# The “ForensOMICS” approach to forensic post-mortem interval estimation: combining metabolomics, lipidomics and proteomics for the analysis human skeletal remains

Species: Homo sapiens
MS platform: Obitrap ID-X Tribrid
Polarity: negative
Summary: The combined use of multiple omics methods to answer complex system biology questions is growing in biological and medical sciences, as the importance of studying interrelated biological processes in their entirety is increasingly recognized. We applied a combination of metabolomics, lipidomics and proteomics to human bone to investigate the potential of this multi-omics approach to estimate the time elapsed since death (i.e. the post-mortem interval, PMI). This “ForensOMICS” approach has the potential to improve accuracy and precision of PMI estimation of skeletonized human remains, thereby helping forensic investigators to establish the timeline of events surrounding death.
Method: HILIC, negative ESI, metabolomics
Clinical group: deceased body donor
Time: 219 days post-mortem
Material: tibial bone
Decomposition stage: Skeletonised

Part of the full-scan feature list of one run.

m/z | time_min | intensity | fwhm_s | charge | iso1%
451.314 | 1.10 | 3.0e4 | 5 | - | -
817.083 | 1.42 | 3.7e4 | 4 | 1 | 34
569.334 | 1.46 | 4.3e4 | 21 | - | -
730.436 | 1.46 | 3.4e4 | 65 | - | -
708.524 | 1.46 | 3.0e4 | 10 | - | -
416.282 | 1.49 | 9.6e4 | 9 | 1 | 27
659.399 | 1.49 | 8.2e4 | 10 | 1 | 32
691.534 | 1.49 | 6.5e4 | 10 | - | -
617.353 | 1.49 | 5.2e4 | 9 | 1 | 39
648.368 | 1.49 | 4.4e4 | 23 | 1 | 48
411.268 | 1.49 | 3.1e4 | 7 | - | -
675.387 | 1.50 | 5.1e4 | 57 | - | -
606.321 | 1.50 | 3.2e4 | 9 | - | -
612.298 | 1.51 | 1.0e5 | 3 | 1 | 37
579.160 | 1.51 | 6.9e4 | 3 | - | -
523.235 | 1.51 | 5.0e4 | 3 | - | -
759.521 | 1.51 | 4.9e4 | 3 | - | -
413.123 | 1.52 | 1.2e5 | 3 | - | -
447.255 | 1.52 | 1.2e5 | 3 | 1 | 31
370.074 | 1.52 | 1.0e5 | 3 | - | -
637.321 | 1.52 | 9.0e4 | 2 | - | -
537.114 | 1.52 | 4.2e4 | 2 | - | -
414.118 | 1.52 | 3.9e4 | 2 | - | -
798.423 | 1.52 | 3.6e4 | 3 | 1 | 62
473.253 | 1.53 | 1.2e5 | 9 | 1 | 30
373.873 | 1.54 | 2.8e4 | 5 | - | -
452.894 | 1.55 | 4.9e4 | 3 | - | -
509.847 | 1.55 | 4.8e4 | 4 | - | -
503.891 | 1.55 | 4.1e4 | 4 | - | -
425.875 | 1.55 | 3.6e4 | 4 | - | -
560.844 | 1.55 | 2.9e4 | 4 | - | -
537.871 | 1.55 | 2.8e4 | 2 | - | -
367.916 | 1.56 | 6.5e4 | 3 | - | -
362.939 | 1.56 | 5.2e4 | 5 | - | -
432.991 | 1.56 | 3.2e4 | 6 | - | -
588.868 | 1.56 | 2.8e4 | 2 | - | -
364.966 | 1.57 | 1.0e5 | 6 | - | -
418.914 | 1.57 | 6.5e4 | 3 | - | -
737.127 | 1.57 | 3.5e4 | 10 | - | -
386.968 | 1.58 | 1.2e5 | 6 | 1 | 14
424.870 | 1.58 | 4.4e4 | 5 | - | -
851.119 | 1.58 | 3.7e4 | 5 | 1 | 46
393.017 | 1.58 | 3.7e4 | 5 | - | -
434.988 | 1.59 | 4.9e4 | 5 | - | -
440.959 | 1.60 | 3.5e4 | 5 | - | -
376.967 | 1.60 | 3.5e4 | 5 | - | -
370.993 | 1.61 | 3.9e4 | 5 | - | -
458.970 | 1.61 | 3.8e4 | 6 | - | -
426.963 | 1.61 | 1.1e5 | 4 | - | -
448.967 | 1.61 | 3.0e4 | 7 | - | -
420.989 | 1.62 | 5.7e4 | 6 | - | -
404.101 | 1.62 | 4.9e4 | 9 | - | -
398.949 | 1.62 | 4.2e4 | 4 | - | -
604.184 | 1.62 | 4.1e4 | 5 | - | -
831.560 | 1.62 | 3.2e4 | 4 | - | -
562.137 | 1.62 | 3.1e4 | 4 | - | -
751.407 | 1.62 | 2.8e4 | 5 | - | -
455.100 | 1.63 | 1.3e5 | 4 | - | -
448.945 | 1.63 | 1.3e5 | 3 | - | -
612.298 | 1.63 | 1.0e5 | 4 | 1 | 44
579.161 | 1.63 | 6.9e4 | 4 | - | -
561.346 | 1.63 | 6.5e4 | 6 | - | -
549.165 | 1.63 | 5.9e4 | 5 | - | -
645.245 | 1.63 | 5.7e4 | 4 | - | -
487.305 | 1.63 | 5.2e4 | 8 | - | -
595.275 | 1.63 | 4.2e4 | 4 | - | -
711.217 | 1.63 | 4.1e4 | 7 | - | -
447.945 | 1.63 | 4.0e4 | 4 | - | -
709.360 | 1.63 | 3.8e4 | 4 | - | -
759.521 | 1.63 | 3.8e4 | 4 | - | -
490.098 | 1.63 | 3.6e4 | 4 | - | -
637.322 | 1.64 | 9.6e4 | 4 | - | -
377.084 | 1.64 | 6.1e4 | 5 | - | -
537.114 | 1.64 | 4.9e4 | 4 | - | -
497.942 | 1.64 | 3.9e4 | 3 | - | -
668.361 | 1.64 | 3.5e4 | 6 | - | -
755.220 | 1.64 | 3.5e4 | 5 | 2 | 102
498.179 | 1.64 | 3.3e4 | 2 | - | -
640.328 | 1.64 | 2.8e4 | 4 | - | -
620.056 | 1.64 | 2.7e4 | 3 | - | -
421.296 | 1.65 | 7.8e4 | 4 | - | -
662.105 | 1.65 | 7.7e4 | 4 | - | -
579.138 | 1.65 | 7.4e4 | 5 | - | -
859.324 | 1.65 | 6.2e4 | 4 | - | -
621.022 | 1.65 | 5.5e4 | 2 | - | -
571.026 | 1.65 | 5.1e4 | 3 | - | -
498.022 | 1.65 | 3.7e4 | 4 | - | -
558.062 | 1.65 | 3.3e4 | 3 | - | -
430.957 | 1.65 | 2.9e4 | 6 | - | -
712.101 | 1.66 | 1.5e5 | 4 | 1 | 32
517.086 | 1.66 | 1.5e5 | 2 | - | -
423.162 | 1.66 | 1.4e5 | 3 | - | -
593.027 | 1.66 | 8.9e4 | 2 | - | -
355.074 | 1.66 | 7.8e4 | 3 | - | -
758.244 | 1.66 | 7.6e4 | 8 | - | -
441.209 | 1.66 | 6.8e4 | 5 | - | -
443.224 | 1.66 | 6.3e4 | 3 | - | -
543.030 | 1.66 | 5.4e4 | 2 | - | -
369.226 | 1.66 | 4.2e4 | 4 | - | -
789.264 | 1.66 | 4.0e4 | 2 | - | -
595.178 | 1.66 | 3.8e4 | 3 | - | -
670.056 | 1.66 | 3.5e4 | 4 | - | -
427.142 | 1.66 | 3.5e4 | 2 | - | -
439.193 | 1.66 | 3.5e4 | 5 | - | -
465.208 | 1.66 | 3.4e4 | 5 | - | -
358.990 | 1.66 | 3.3e4 | 5 | - | -
430.091 | 1.66 | 3.2e4 | 6 | - | -
480.952 | 1.66 | 3.1e4 | 4 | - | -
389.288 | 1.66 | 2.9e4 | 2 | - | -
422.969 | 1.66 | 2.8e4 | 2 | - | -
370.085 | 1.66 | 2.8e4 | 2 | - | -
817.276 | 1.66 | 2.7e4 | 3 | - | -
365.195 | 1.66 | 2.7e4 | 6 | - | -
410.048 | 1.67 | 1.3e5 | 4 | - | -
403.093 | 1.67 | 1.0e5 | 5 | - | -
602.173 | 1.67 | 9.2e4 | 3 | 1 | 49
515.070 | 1.67 | 8.3e4 | 4 | - | -
514.087 | 1.67 | 6.5e4 | 2 | - | -
424.964 | 1.67 | 5.4e4 | 5 | - | -
648.012 | 1.67 | 5.4e4 | 3 | - | -
417.072 | 1.67 | 4.8e4 | 7 | - | -
444.070 | 1.67 | 3.8e4 | 6 | - | -
569.332 | 1.67 | 3.2e4 | 6 | - | -
379.247 | 1.67 | 3.1e4 | 6 | - | -
447.330 | 1.67 | 3.0e4 | 4 | - | -
723.141 | 1.67 | 2.9e4 | 2 | - | -
495.273 | 1.67 | 2.8e4 | 6 | - | -
489.265 | 1.68 | 1.4e5 | 3 | - | -
657.150 | 1.68 | 1.2e5 | 4 | - | -
530.191 | 1.68 | 1.1e5 | 8 | 1 | 42
685.390 | 1.68 | 9.8e4 | 5 | 1 | 32
665.403 | 1.68 | 8.7e4 | 6 | - | -
712.043 | 1.68 | 7.7e4 | 4 | - | -
387.143 | 1.68 | 6.2e4 | 6 | 1 | 39
353.231 | 1.68 | 5.4e4 | 6 | - | -
710.027 | 1.68 | 5.4e4 | 3 | - | -
557.054 | 1.68 | 5.4e4 | 3 | - | -
1127.629 | 1.68 | 5.1e4 | 4 | - | -
750.473 | 1.68 | 4.9e4 | 4 | - | -
367.211 | 1.68 | 4.0e4 | 7 | - | -
392.227 | 1.68 | 3.7e4 | 2 | - | -
390.211 | 1.68 | 3.7e4 | 4 | - | -
514.323 | 1.68 | 3.5e4 | 4 | - | -
377.233 | 1.68 | 3.3e4 | 8 | - | -
458.986 | 1.68 | 3.3e4 | 5 | - | -
844.482 | 1.68 | 3.1e4 | 4 | - | -
649.122 | 1.68 | 2.9e4 | 6 | - | -
481.315 | 1.68 | 2.7e4 | 4 | - | -
446.086 | 1.68 | 2.7e4 | 8 | - | -
524.157 | 1.69 | 1.4e5 | 5 | - | -
587.356 | 1.69 | 1.3e5 | 4 | 1 | 36
494.968 | 1.69 | 7.8e4 | 5 | - | -
403.304 | 1.69 | 7.7e4 | 5 | - | -
593.187 | 1.69 | 7.1e4 | 5 | - | -
789.244 | 1.69 | 5.6e4 | 2 | - | -
623.400 | 1.69 | 4.7e4 | 5 | - | -
815.050 | 1.69 | 4.6e4 | 3 | - | -
468.968 | 1.69 | 4.0e4 | 4 | - | -
363.142 | 1.69 | 3.7e4 | 2 | - | -
359.222 | 1.69 | 3.4e4 | 7 | - | -
462.172 | 1.69 | 2.8e4 | 4 | - | -
438.268 | 1.70 | 8.0e4 | 4 | - | -
783.451 | 1.70 | 7.7e4 | 5 | 1 | 36
518.989 | 1.70 | 7.2e4 | 2 | - | -
356.169 | 1.70 | 6.7e4 | 4 | - | -
778.505 | 1.70 | 6.3e4 | 6 | - | -
648.163 | 1.70 | 5.7e4 | 5 | - | -
651.430 | 1.70 | 3.7e4 | 8 | - | -
437.270 | 1.70 | 3.5e4 | 5 | - | -
526.154 | 1.70 | 3.3e4 | 4 | - | -
476.977 | 1.71 | 1.6e5 | 5 | - | -
478.149 | 1.71 | 5.7e4 | 12 | - | -
506.987 | 1.71 | 5.4e4 | 5 | - | -
613.111 | 1.71 | 5.4e4 | 5 | - | -
359.050 | 1.71 | 5.3e4 | 4 | - | -
522.982 | 1.71 | 5.3e4 | 5 | - | -
516.175 | 1.71 | 4.8e4 | 4 | - | -
377.181 | 1.71 | 4.6e4 | 5 | - | -
465.320 | 1.71 | 4.0e4 | 9 | - | -
530.987 | 1.71 | 3.9e4 | 7 | - | -
366.086 | 1.71 | 3.9e4 | 9 | - | -
501.320 | 1.71 | 2.7e4 | 6 | - | -
612.184 | 1.72 | 1.6e5 | 10 | 1 | 51
462.154 | 1.72 | 1.5e5 | 10 | - | -
417.320 | 1.72 | 1.3e5 | 6 | 1 | 31
562.954 | 1.72 | 1.2e5 | 5 | - | -
534.982 | 1.72 | 1.1e5 | 5 | - | -
460.138 | 1.72 | 5.9e4 | 11 | - | -
392.975 | 1.72 | 4.4e4 | 5 | - | -
493.277 | 1.72 | 3.7e4 | 6 | - | -
371.242 | 1.72 | 3.1e4 | 7 | - | -
474.272 | 1.73 | 8.8e4 | 6 | - | -
361.203 | 1.73 | 6.5e4 | 5 | - | -
355.228 | 1.73 | 5.8e4 | 5 | - | -
641.442 | 1.73 | 4.6e4 | 9 | - | -
665.446 | 1.73 | 3.6e4 | 3 | - | -
445.294 | 1.73 | 3.6e4 | 5 | - | -
469.258 | 1.73 | 3.4e4 | 5 | - | -
518.280 | 1.74 | 1.3e5 | 5 | - | -
431.336 | 1.74 | 5.6e4 | 7 | - | -
463.089 | 1.74 | 5.5e4 | 6 | - | -
461.170 | 1.74 | 5.4e4 | 5 | - | -
611.201 | 1.74 | 5.2e4 | 6 | - | -
447.274 | 1.74 | 4.7e4 | 8 | - | -
566.964 | 1.74 | 4.1e4 | 15 | - | -
507.331 | 1.74 | 3.3e4 | 6 | - | -
814.435 | 1.74 | 2.7e4 | 3 | - | -
488.133 | 1.75 | 8.6e4 | 6 | - | -
639.427 | 1.75 | 8.1e4 | 11 | - | -
1181.209 | 1.75 | 7.7e4 | 3 | 2 | 94
489.321 | 1.75 | 6.5e4 | 10 | 1 | 42
490.148 | 1.75 | 6.1e4 | 6 | - | -
637.413 | 1.75 | 5.3e4 | 10 | - | -
517.316 | 1.75 | 4.9e4 | 9 | - | -
517.281 | 1.75 | 4.9e4 | 3 | - | -
531.368 | 1.75 | 4.3e4 | 10 | - | -
473.170 | 1.75 | 4.1e4 | 10 | - | -
679.462 | 1.75 | 3.9e4 | 4 | - | -
612.951 | 1.75 | 3.8e4 | 6 | - | -
485.058 | 1.75 | 3.3e4 | 8 | - | -
371.278 | 1.76 | 7.4e4 | 6 | - | -
736.135 | 1.76 | 7.4e4 | 8 | - | -
463.157 | 1.76 | 5.6e4 | 10 | - | -
655.403 | 1.76 | 3.5e4 | 2 | - | -
367.084 | 1.76 | 2.9e4 | 9 | - | -
698.253 | 1.77 | 5.2e4 | 6 | - | -
428.131 | 1.77 | 5.0e4 | 5 | - | -
526.864 | 1.77 | 3.8e4 | 4 | - | -
488.324 | 1.77 | 3.6e4 | 5 | - | -
605.440 | 1.77 | 3.3e4 | 5 | - | -
530.371 | 1.77 | 2.7e4 | 4 | - | -
375.272 | 1.78 | 8.0e4 | 11 | - | -
479.133 | 1.78 | 5.9e4 | 7 | - | -
480.164 | 1.78 | 4.5e4 | 9 | - | -
1188.719 | 1.78 | 4.3e4 | 6 | - | -
443.206 | 1.78 | 2.9e4 | 3 | - | -
500.100 | 1.79 | 8.9e4 | 9 | - | -
580.122 | 1.79 | 6.5e4 | 5 | - | -
594.174 | 1.79 | 6.2e4 | 13 | - | -
427.135 | 1.79 | 3.7e4 | 4 | - | -
596.190 | 1.79 | 3.5e4 | 11 | - | -
808.830 | 1.79 | 3.4e4 | 6 | - | -
382.128 | 1.79 | 3.4e4 | 4 | - | -
582.877 | 1.79 | 3.3e4 | 2 | - | -
445.146 | 1.79 | 3.2e4 | 5 | - | -
638.276 | 1.80 | 1.4e5 | 6 | 1 | 54
522.211 | 1.80 | 1.3e5 | 9 | 1 | 44
493.317 | 1.80 | 8.1e4 | 9 | 1 | 44
715.479 | 1.80 | 4.9e4 | 7 | - | -
462.329 | 1.80 | 4.7e4 | 10 | - | -
611.307 | 1.80 | 4.3e4 | 7 | - | -
625.379 | 1.80 | 3.8e4 | 5 | - | -
695.505 | 1.80 | 3.8e4 | 4 | - | -
373.184 | 1.80 | 3.3e4 | 6 | - | -
640.430 | 1.80 | 3.1e4 | 12 | - | -
815.423 | 1.80 | 2.8e4 | 4 | - | -
433.126 | 1.81 | 1.5e5 | 5 | 1 | 21
353.198 | 1.81 | 1.3e5 | 7 | - | -
712.269 | 1.81 | 1.2e5 | 8 | 1 | 41
643.441 | 1.81 | 1.1e5 | 6 | 1 | 55
420.281 | 1.81 | 9.5e4 | 12 | - | -
501.113 | 1.81 | 8.7e4 | 6 | - | -
757.527 | 1.81 | 8.0e4 | 3 | 1 | 62
719.090 | 1.81 | 7.9e4 | 6 | - | -
395.128 | 1.81 | 7.7e4 | 7 | - | -
569.100 | 1.81 | 7.2e4 | 6 | - | -
599.090 | 1.81 | 7.1e4 | 6 | - | -
491.337 | 1.81 | 6.6e4 | 10 | - | -
637.088 | 1.81 | 6.3e4 | 5 | - | -
629.424 | 1.81 | 5.4e4 | 5 | - | -
618.308 | 1.81 | 5.4e4 | 7 | - | -
630.323 | 1.81 | 5.3e4 | 9 | - | -
606.272 | 1.81 | 5.2e4 | 5 | - | -
654.231 | 1.81 | 5.1e4 | 6 | - | -
540.888 | 1.81 | 5.1e4 | 5 | - | -
705.074 | 1.81 | 4.8e4 | 6 | - | -
743.511 | 1.81 | 4.7e4 | 6 | - | -
610.304 | 1.81 | 4.6e4 | 8 | - | -
386.123 | 1.81 | 4.6e4 | 9 | - | -
735.063 | 1.81 | 4.3e4 | 6 | - | -
578.200 | 1.81 | 4.3e4 | 8 | - | -
472.138 | 1.81 | 4.1e4 | 8 | - | -
502.185 | 1.81 | 4.0e4 | 7 | - | -
621.381 | 1.81 | 3.9e4 | 3 | - | -
1189.220 | 1.81 | 3.8e4 | 3 | - | -
416.881 | 1.81 | 3.8e4 | 9 | - | -
662.948 | 1.81 | 3.6e4 | 5 | - | -
489.201 | 1.81 | 3.6e4 | 4 | - | -
375.180 | 1.81 | 3.5e4 | 6 | - | -
609.325 | 1.81 | 3.5e4 | 3 | - | -
624.435 | 1.81 | 3.0e4 | 8 | - | -
458.122 | 1.81 | 2.9e4 | 11 | - | -
384.144 | 1.81 | 2.9e4 | 8 | - | -
701.464 | 1.81 | 2.8e4 | 4 | - | -
412.119 | 1.82 | 1.5e5 | 9 | - | -
463.325 | 1.82 | 1.3e5 | 11 | 1 | 49
402.109 | 1.82 | 1.1e5 | 8 | - | -
504.201 | 1.82 | 1.1e5 | 8 | 1 | 38
651.103 | 1.82 | 1.0e5 | 6 | - | -
656.882 | 1.82 | 9.2e4 | 9 | - | -
463.116 | 1.82 | 7.9e4 | 5 | - | -
732.431 | 1.82 | 7.8e4 | 10 | - | -
444.143 | 1.82 | 7.4e4 | 8 | - | -
408.104 | 1.82 | 6.5e4 | 5 | - | -
484.869 | 1.82 | 5.6e4 | 6 | - | -
623.342 | 1.82 | 4.9e4 | 7 | - | -
487.203 | 1.82 | 4.4e4 | 6 | - | -
411.123 | 1.82 | 4.4e4 | 7 | - | -
639.395 | 1.82 | 4.4e4 | 7 | - | -
611.363 | 1.82 | 4.1e4 | 5 | - | -
561.153 | 1.82 | 3.9e4 | 7 | - | -
649.377 | 1.82 | 3.4e4 | 6 | - | -
589.445 | 1.82 | 3.3e4 | 7 | - | -
517.086 | 1.82 | 3.3e4 | 5 | - | -
653.248 | 1.82 | 2.9e4 | 7 | - | -
487.055 | 1.82 | 2.8e4 | 6 | - | -
583.116 | 1.83 | 1.4e5 | 6 | - | -
559.022 | 1.83 | 8.6e4 | 6 | - | -
374.044 | 1.83 | 7.6e4 | 9 | - | -
473.289 | 1.83 | 6.5e4 | 8 | 1 | 46
843.241 | 1.83 | 5.5e4 | 5 | 1 | 58
377.002 | 1.83 | 4.5e4 | 7 | - | -
404.106 | 1.83 | 4.1e4 | 5 | - | -
787.283 | 1.83 | 3.8e4 | 5 | - | -
703.228 | 1.83 | 3.6e4 | 5 | - | -
585.074 | 1.83 | 2.8e4 | 5 | - | -
564.258 | 1.84 | 1.5e5 | 7 | 1 | 39
454.110 | 1.84 | 1.3e5 | 10 | - | -
762.452 | 1.84 | 6.9e4 | 6 | - | -
531.103 | 1.84 | 6.6e4 | 8 | - | -
808.459 | 1.84 | 6.0e4 | 6 | - | -
375.040 | 1.84 | 4.3e4 | 8 | - | -
787.077 | 1.84 | 4.0e4 | 6 | - | -
746.442 | 1.84 | 3.9e4 | 6 | - | -
474.851 | 1.84 | 3.9e4 | 4 | - | -
445.045 | 1.84 | 3.2e4 | 6 | - | -
400.907 | 1.85 | 1.4e5 | 8 | - | -
672.856 | 1.85 | 1.1e5 | 8 | - | -
448.144 | 1.85 | 8.6e4 | 6 | - | -
373.164 | 1.85 | 6.1e4 | 8 | - | -
475.325 | 1.85 | 6.1e4 | 6 | - | -
740.844 | 1.85 | 5.8e4 | 9 | - | -
620.843 | 1.85 | 5.7e4 | 9 | - | -
724.869 | 1.85 | 5.6e4 | 8 | - | -
375.097 | 1.85 | 5.4e4 | 4 | - | -
368.149 | 1.85 | 5.1e4 | 9 | - | -
403.113 | 1.85 | 4.9e4 | 9 | - | -
376.138 | 1.85 | 4.3e4 | 8 | - | -
431.030 | 1.85 | 4.1e4 | 7 | - | -
381.225 | 1.85 | 4.1e4 | 14 | - | -
433.219 | 1.85 | 3.9e4 | 13 | - | -
385.937 | 1.85 | 3.8e4 | 10 | - | -
396.144 | 1.85 | 3.1e4 | 6 | - | -
357.169 | 1.85 | 2.9e4 | 7 | - | -
487.001 | 1.86 | 6.0e4 | 7 | - | -
552.855 | 1.86 | 5.8e4 | 7 | - | -
607.456 | 1.86 | 3.4e4 | 34 | - | -
413.157 | 1.86 | 3.0e4 | 4 | - | -
600.373 | 1.86 | 2.7e4 | 5 | - | -
440.996 | 1.87 | 7.2e4 | 8 | - | -
535.364 | 1.87 | 6.0e4 | 14 | - | -
688.830 | 1.87 | 4.3e4 | 9 | - | -
1082.622 | 1.87 | 4.0e4 | 5 | - | -
417.218 | 1.87 | 3.5e4 | 7 | - | -
530.865 | 1.87 | 3.2e4 | 4 | - | -
372.180 | 1.88 | 9.6e4 | 10 | - | -
582.877 | 1.88 | 5.0e4 | 4 | - | -
776.469 | 1.88 | 4.2e4 | 6 | - | -
505.047 | 1.88 | 3.5e4 | 5 | - | -
428.148 | 1.88 | 3.4e4 | 7 | - | -
369.133 | 1.88 | 3.1e4 | 9 | - | -
666.308 | 1.89 | 1.4e5 | 8 | 1 | 36
397.224 | 1.89 | 8.6e4 | 8 | - | -
701.386 | 1.89 | 5.8e4 | 11 | - | -
358.991 | 1.89 | 5.8e4 | 8 | - | -
423.007 | 1.89 | 5.7e4 | 5 | - | -
441.250 | 1.89 | 5.6e4 | 5 | - | -
889.491 | 1.89 | 3.3e4 | 5 | - | -
432.180 | 1.89 | 3.0e4 | 11 | - | -
560.076 | 1.90 | 8.6e4 | 15 | 1 | 38
477.131 | 1.90 | 4.9e4 | 7 | - | -
817.066 | 1.90 | 4.0e4 | 5 | - | -
683.420 | 1.90 | 3.5e4 | 5 | - | -
692.300 | 1.90 | 3.0e4 | 4 | - | -
610.825 | 1.90 | 2.9e4 | 3 | - | -
726.285 | 1.91 | 1.6e5 | 4 | 1 | 55
706.405 | 1.91 | 6.6e4 | 6 | - | -
681.092 | 1.91 | 5.6e4 | 6 | - | -
869.079 | 1.91 | 4.6e4 | 5 | - | -
514.086 | 1.91 | 4.5e4 | 10 | - | -
822.474 | 1.91 | 4.2e4 | 8 | - | -
749.080 | 1.91 | 4.2e4 | 5 | - | -
625.055 | 1.91 | 4.0e4 | 5 | - | -
434.010 | 1.91 | 2.8e4 | 8 | - | -
597.132 | 1.92 | 1.5e5 | 6 | 1 | 29
665.119 | 1.92 | 1.1e5 | 6 | - | -
771.542 | 1.92 | 1.0e5 | 5 | 1 | 53
409.144 | 1.92 | 9.6e4 | 8 | - | -
624.319 | 1.92 | 8.3e4 | 5 | 1 | 51
545.118 | 1.92 | 7.9e4 | 5 | - | -
